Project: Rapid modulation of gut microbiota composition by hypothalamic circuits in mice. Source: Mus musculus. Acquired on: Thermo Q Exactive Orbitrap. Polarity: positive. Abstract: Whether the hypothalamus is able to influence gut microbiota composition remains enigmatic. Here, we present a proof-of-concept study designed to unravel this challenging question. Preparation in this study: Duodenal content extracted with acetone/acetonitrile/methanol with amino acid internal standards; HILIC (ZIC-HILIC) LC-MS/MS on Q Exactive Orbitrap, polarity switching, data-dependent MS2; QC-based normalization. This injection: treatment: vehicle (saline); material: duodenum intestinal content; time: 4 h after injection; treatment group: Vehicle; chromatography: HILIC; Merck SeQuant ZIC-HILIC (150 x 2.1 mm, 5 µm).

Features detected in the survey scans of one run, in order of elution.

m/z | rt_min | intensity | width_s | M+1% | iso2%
318.1768 | 18.76 | 1.7e5 | 13 | - | -
202.1913 | 18.76 | 1.0e5 | 13 | - | -
314.1454 | 18.76 | 7.8e4 | 16 | - | -
330.2076 | 18.76 | 7.0e4 | 13 | - | -
186.1237 | 18.76 | 6.4e4 | 13 | - | -
651.2448 | 18.76 | 3.8e4 | 13 | - | -
174.1277 | 18.76 | 3.5e4 | 135 | - | -
175.1441 | 18.82 | 1.4e5 | 19 | - | -
376.2187 | 18.82 | 1.0e5 | 13 | - | -
629.2632 | 18.82 | 8.6e4 | 16 | - | -
246.1809 | 18.87 | 8.8e4 | 16 | - | -
291.1659 | 18.87 | 7.8e4 | 16 | - | -
234.1447 | 18.92 | 1.4e6 | 13 | 8 | -
256.1265 | 18.92 | 2.2e5 | 16 | - | -
341.1040 | 18.92 | 5.1e4 | 13 | - | -
144.9821 | 18.98 | 8.9e5 | 45 | - | -
130.1339 | 18.98 | 1.5e5 | 16 | - | -
153.1022 | 18.98 | 7.0e4 | 55 | - | -
170.1287 | 18.98 | 6.2e4 | 13 | - | -
212.1029 | 18.98 | 4.0e4 | 100 | - | -
114.0621 | 19.09 | 3.6e5 | 61 | - | -
114.0625 | 19.09 | 3.3e5 | 119 | - | -
156.1495 | 19.09 | 2.9e5 | 16 | - | -
114.0995 | 19.09 | 1.1e5 | 39 | - | -
150.1277 | 19.09 | 3.7e4 | 302 | - | -
156.1131 | 19.14 | 9.2e4 | 19 | - | -
638.5718 | 19.14 | 9.1e4 | 511 | - | -
449.2375 | 19.14 | 4.5e4 | 16 | - | -
164.9204 | 19.14 | 3.4e4 | 84 | - | -
395.7158 | 19.20 | 1.1e5 | 26 | 41 | -
109.0761 | 19.20 | 8.3e4 | 19 | - | -
110.0600 | 19.30 | 8.8e4 | 32 | - | -
144.1496 | 19.36 | 7.1e4 | 13 | - | -
117.1386 | 19.36 | 4.4e4 | 26 | - | -
143.1542 | 19.41 | 5.8e4 | 13 | - | -
200.1393 | 19.41 | 3.9e4 | 135 | - | -
250.9026 | 19.41 | 3.8e4 | 77 | - | -
171.1490 | 19.46 | 6.0e5 | 106 | 8 | -
90.9766 | 19.46 | 1.5e5 | 109 | - | -
189.1729 | 19.46 | 6.6e4 | 13 | - | -
